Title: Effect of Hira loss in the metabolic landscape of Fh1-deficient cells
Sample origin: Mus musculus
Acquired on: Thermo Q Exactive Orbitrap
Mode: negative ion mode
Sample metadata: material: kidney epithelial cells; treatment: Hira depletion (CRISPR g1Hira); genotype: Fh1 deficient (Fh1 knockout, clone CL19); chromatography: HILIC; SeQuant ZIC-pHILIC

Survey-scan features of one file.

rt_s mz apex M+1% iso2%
714 78.959 1.3e7 - -
714 174.947 4.6e6 - -
716 94.981 2.7e6 - -
716 196.951 1.2e6 - -
717 96.970 1.1e8 0 1
717 308.058 1.8e6 7 -
718 71.014 7.6e6 - -
718 512.824 3.8e6 - -
718 390.901 1.7e6 - -
720 71.014 1.5e7 4 -
720 212.981 3.1e6 5 -
720 231.015 1.3e6 - -
721 115.004 1.9e8 4 1
721 133.014 4.3e7 5 1
724 96.970 7.6e7 - -
725 259.023 1.2e6 - -
726 96.970 8.5e7 - -
728 93.035 1.2e6 - -
729 157.124 1.8e6 - -
731 152.987 1.4e6 - -
732 139.007 1.9e6 - -
733 78.959 7.1e6 - -
734 266.968 2.4e6 3 -
735 168.991 8.9e6 3 -
736 115.004 1.8e6 - -
738 96.960 2.6e6 - -
739 101.061 1.9e6 - -
740 387.093 1.7e6 12 -
741 289.116 1.2e7 10 1
741 91.022 1.8e6 - -
741 157.124 1.7e6 - -
742 565.049 1.4e7 17 5
745 139.007 2.2e6 - -
745 143.108 1.7e6 - -
746 176.936 8.7e6 - -
746 101.061 1.9e6 - -
746 132.030 1.2e6 - -
748 139.007 2.4e6 - -
748 170.997 2.3e6 4 5
749 175.036 2.5e6 6 2
749 157.124 1.7e6 - -
749 132.030 1.5e6 4 -
750 94.981 3.0e6 - -
752 196.895 4.9e6 - -
752 101.061 1.8e6 - -
754 216.982 1.6e6 8 5
756 143.108 1.6e6 - -
757 402.996 1.6e6 - -
759 259.023 4.6e6 6 2
759 139.007 2.2e6 - -
759 101.061 1.9e6 - -
759 357.000 1.6e6 8 -
762 505.990 7.7e6 13 -
762 168.981 1.3e6 - -
764 184.986 2.8e6 3 -
764 101.061 1.8e6 - -
771 139.007 2.1e6 - -
771 101.061 1.8e6 - -
773 166.055 4.6e6 - -
774 157.124 1.7e6 - -
778 236.024 5.8e6 8 3
782 166.055 4.5e6 - -
782 138.971 3.0e6 2 5
785 194.937 4.3e6 - -
787 98.956 1.2e6 - -
788 174.938 1.5e6 - -
790 194.928 5.0e7 0 9
790 96.960 2.6e7 0 1
791 157.124 1.8e6 - -
792 264.943 4.4e6 4 4
793 166.975 1.5e6 3 -
795 101.061 1.9e6 - -
796 173.009 2.4e6 7 -
796 129.020 1.2e6 5 -
797 78.959 1.7e6 - -
806 166.055 4.5e6 - -
806 101.061 1.8e6 - -
806 139.007 1.6e6 - -
813 170.997 2.1e6 - -
813 482.962 1.9e6 - -
815 161.046 2.0e6 - -
820 96.970 1.0e7 - -
824 157.124 1.6e6 - -
826 194.947 3.7e6 - -
826 176.936 1.8e6 - -
829 139.007 2.6e6 - -
831 170.997 2.4e6 - -
831 101.061 1.9e6 - -
832 96.970 9.4e6 - -
836 422.089 6.4e6 16 4
837 166.055 4.5e6 - -
838 157.124 1.6e6 - -
839 101.061 1.7e6 - -
840 196.895 5.8e6 - -
841 139.007 2.3e6 - -
847 101.061 1.9e6 - -
848 579.028 1.4e7 17 5
848 166.055 4.4e6 - -
853 237.008 1.4e6 8 5
860 170.997 2.3e6 - -
867 101.061 1.8e6 - -
867 274.873 1.4e6 - -
871 96.970 6.8e6 - -
871 254.914 2.3e6 - -
873 101.061 1.8e6 - -
882 145.098 2.3e6 8 -
887 116.929 1.3e6 - -
889 194.906 4.4e6 - -
891 101.061 1.9e6 - -
891 116.929 1.3e6 - -
892 166.055 4.4e6 - -
895 96.970 5.9e6 - -
899 101.061 1.8e6 - -
902 173.105 6.2e6 6 -
903 94.981 3.3e6 - -
907 96.970 5.1e6 - -
910 112.937 3.5e6 - -
920 94.981 3.3e6 - -
921 196.976 2.0e6 5 5
921 101.061 1.7e6 - -
926 101.061 1.8e6 - -
928 157.124 1.7e6 - -
928 252.925 1.5e6 - -
935 139.007 3.0e6 4 -
935 89.024 1.7e6 - -
936 101.061 1.7e6 - -
939 170.997 2.5e6 - -
940 191.020 1.1e7 7 1
944 101.061 1.7e6 - -
959 101.061 1.8e6 - -
963 238.892 1.4e6 - -
967 101.061 1.7e6 - -
973 318.859 1.7e6 - -
980 139.007 1.2e6 - -
981 94.981 4.1e6 - -
987 101.061 1.7e6 - -
989 94.981 4.2e6 1 3
989 172.958 2.3e6 - -
991 96.970 2.9e6 - -
993 94.981 4.3e6 - -
995 100.986 5.3e6 - -
996 101.061 1.7e6 - -
997 80.012 2.7e6 - -
998 166.958 1.2e7 - -
1003 100.986 5.1e7 2 -
1003 171.961 3.7e6 - -
1004 359.892 5.3e6 - -
1004 253.928 4.3e6 - -
1004 399.885 3.7e6 16 -
1004 277.925 3.2e6 - -
1004 190.955 3.0e6 - -
1004 96.988 2.2e6 - -
1004 362.892 1.8e6 - -
1004 270.943 1.3e6 - -
1005 314.901 3.4e6 - -
1005 348.388 3.1e6 9 -
1005 465.857 1.5e6 - -
1005 526.828 1.5e6 - -
1005 165.974 1.4e6 - -
1005 204.971 1.3e6 - -
1007 228.932 1.5e8 2 2
1007 162.960 1.3e8 1 1
1007 294.904 8.4e7 4 2
1007 188.940 7.0e7 - -
1007 100.986 6.4e7 1 -
1007 122.968 4.9e7 1 1
1007 166.958 4.1e7 - -
1007 184.968 3.4e7 2 2
1007 312.915 2.5e7 3 2
1007 140.978 1.8e7 - -
1007 80.012 9.9e6 - -
1007 272.922 9.5e6 5 2
1007 293.920 5.3e6 - -
1007 378.887 4.8e6 6 -
1007 187.956 4.7e6 - -
1007 202.953 2.8e6 - -
1007 246.943 2.7e6 - -
1007 227.948 2.6e6 - -
1007 256.927 2.5e6 - -
1007 296.920 2.2e6 - -
1007 356.905 2.2e6 - -
1007 343.897 1.8e6 - -
1007 844.724 1.5e6 35 -
1007 402.885 1.5e6 - -
1007 633.295 1.4e6 45 -
1007 686.277 1.2e6 51 -
1008 400.869 1.2e8 5 2
1008 334.897 9.1e7 4 2
1008 440.862 4.0e7 5 2
1008 347.887 3.9e7 5 -
1008 367.883 3.4e7 5 -
1008 612.798 3.3e7 8 3
1008 506.834 2.9e7 7 3
1008 268.925 2.2e7 3 2
1008 824.727 1.7e7 10 5
1008 546.826 1.5e7 6 4
1008 718.763 1.3e7 10 3
1008 559.816 1.0e7 9 -
1008 665.780 8.6e6 11 -
1008 632.794 8.4e6 7 -
1008 685.776 7.7e6 8 -
1008 579.811 5.1e6 11 -
1008 738.758 4.4e6 15 -
1008 771.745 4.2e6 9 -
1008 401.371 3.5e6 9 -
1008 652.791 3.5e6 11 80
1008 791.741 2.7e6 21 -
1008 613.300 1.9e6 - -
1008 666.282 1.6e6 61 -
1008 758.754 1.6e6 - -
1008 601.807 1.6e6 - -
1008 802.744 1.5e6 - -
1008 683.441 1.3e6 - -
1008 560.317 1.3e6 70 -
1009 206.950 2.5e7 3 2
1009 484.852 7.1e6 7 -
1009 453.851 3.6e6 5 -
1009 368.385 3.4e6 47 -
1009 145.984 1.8e6 - -
1009 696.778 1.5e6 - -
1009 877.709 1.5e6 - -
1009 124.002 1.2e6 - -
1009 468.857 1.2e6 - -
1010 144.976 1.8e7 3 2
1010 389.878 2.7e6 - -
1010 590.816 1.9e6 - -
1010 147.963 1.8e6 - -
1010 568.834 1.4e6 - -
1010 440.887 1.1e6 - -
1010 100.987 1.1e6 - -
1011 189.943 1.7e6 - -
1012 620.785 2.5e6 16 -
1012 567.803 2.1e6 - -
1012 116.960 1.8e6 - -
1012 726.750 1.4e6 22 -
1012 693.763 1.4e6 - -
1012 461.838 1.2e6 - -
1013 408.856 8.9e6 10 -
1013 355.874 7.2e6 9 -
1013 840.701 3.3e6 - -
1013 734.737 2.7e6 11 -
1013 673.767 2.1e6 14 -
1013 640.781 1.6e6 37 -
1013 668.765 1.3e6 - -
1013 587.797 1.3e6 22 -
1015 628.772 6.0e6 10 9
1015 375.870 5.0e6 15 -
1015 562.800 4.0e6 7 12
1015 394.861 1.6e6 - -
1016 416.843 2.3e7 6 6
1016 350.871 2.1e7 4 7
1016 456.836 9.5e6 4 8
1016 522.808 7.4e6 6 8
1016 500.826 2.4e6 9 -
1016 383.857 2.0e6 14 -
1016 856.675 1.8e6 11 -
1016 750.711 1.5e6 - -
1016 96.988 1.4e6 - -
1016 415.859 1.2e6 - -
1017 244.906 3.7e7 2 7
1017 310.878 2.8e7 4 6
1017 472.809 4.5e6 7 16
1017 538.782 4.1e6 6 16
1017 288.896 3.5e6 - -
1017 644.746 3.0e6 11 14
1017 363.861 2.9e6 16 -
1017 424.830 2.1e6 29 -
1017 578.774 2.0e6 - -
1017 516.800 1.7e6 - -
1017 328.889 1.7e6 - -
1017 309.894 1.5e6 - -
1017 269.902 1.4e6 - -
1017 371.847 1.3e6 24 -
1018 204.914 4.0e7 3 7
1018 178.934 1.5e7 1 7
1018 432.817 1.1e7 6 11
1018 80.012 5.5e6 2 -
1018 156.952 2.3e6 - -
1018 222.924 2.1e6 - -
1018 660.720 1.4e6 - -
1018 410.835 1.2e6 - -
1018 594.749 1.2e6 - -
1019 138.942 1.2e7 1 8
1019 326.852 1.2e7 4 14
1019 182.932 1.2e7 3 8
1019 366.845 9.1e6 4 14
1019 160.950 6.7e6 2 -
1019 200.942 5.0e6 3 7
1019 448.791 3.8e6 5 23
1019 304.870 2.3e6 - -
1019 554.756 1.9e6 - -
1019 488.784 1.6e6 - -
1019 532.774 1.2e6 - -
1020 260.880 1.3e7 3 14
1020 72.969 3.7e6 - -
1020 382.819 3.3e6 3 21
1021 95.986 8.5e6 - -
1021 342.826 3.8e6 3 21
1021 276.854 2.7e6 - -
1023 100.986 2.2e7 - -
1023 220.888 1.7e7 2 14
1023 116.960 1.6e7 1 7
1023 139.976 5.5e6 - -
1023 320.844 1.3e6 - -
1024 236.862 2.5e6 - -
1024 198.906 2.5e6 3 14
1024 154.916 1.7e6 - -
1027 95.986 8.6e6 - -
1027 101.061 1.7e6 - -
1033 94.981 4.2e6 - -
1033 143.108 1.3e6 - -
1038 96.970 2.0e6 - -
1039 94.981 4.4e6 - -
1040 101.061 1.7e6 - -
1041 96.970 2.0e6 - -
1053 94.981 4.4e6 - -
1062 96.970 2.0e6 - -
1075 101.061 1.7e6 - -
1076 94.981 4.6e6 - -
1083 96.970 2.1e6 - -
1089 94.981 4.4e6 - -
1089 172.958 2.3e6 - -
1089 96.970 2.0e6 - -
1091 101.061 1.7e6 - -
1103 94.981 4.3e6 - -
1103 96.970 1.9e6 - -
1103 101.061 1.7e6 - -
1104 157.124 1.5e6 - -
1115 96.970 1.9e6 - -
1117 94.981 4.3e6 - -
1118 143.108 1.4e6 - -
1129 94.981 4.2e6 - -
1131 172.958 2.0e6 - -
1132 171.139 1.1e6 - -
1137 101.061 1.7e6 - -
1140 94.981 4.0e6 - -
1149 157.124 1.5e6 - -
1155 101.061 1.6e6 - -
1156 94.981 4.0e6 - -
1161 96.970 1.7e6 - -
1167 191.020 1.5e6 - -
1171 94.981 3.7e6 - -
1176 94.981 3.8e6 - -
1181 96.970 1.5e6 - -
1186 96.970 1.4e6 - -
1190 101.061 1.6e6 - -
1209 169.099 4.5e6 9 -
1222 94.981 3.2e6 - -
1229 101.061 1.7e6 - -
1229 139.007 1.2e6 - -
1241 94.981 3.7e6 - -
1242 101.061 1.7e6 - -
1242 139.007 1.4e6 - -
1250 94.981 3.9e6 - -
1253 101.061 1.6e6 - -
1253 170.997 1.6e6 - -
1257 139.007 1.4e6 - -
1279 101.061 1.9e6 - -
1284 248.974 1.5e6 - -
1288 101.061 1.9e6 - -
1306 94.981 3.1e6 - -
1311 101.061 1.9e6 - -
1350 101.061 1.9e6 - -
1353 101.061 1.9e6 - -
1361 101.061 1.9e6 - -
1374 101.061 1.9e6 - -
1374 171.139 1.4e6 - -
1389 101.061 1.9e6 - -
1398 101.061 1.8e6 - -
1405 101.061 2.0e6 - -
1410 157.124 1.8e6 - -
1425 93.035 1.2e6 - -
1434 101.061 1.9e6 - -
1434 171.139 1.3e6 - -
1443 101.061 1.9e6 - -
1461 101.061 1.9e6 - -
1464 101.061 1.9e6 - -
1477 139.007 1.1e6 - -
1483 101.061 2.0e6 - -
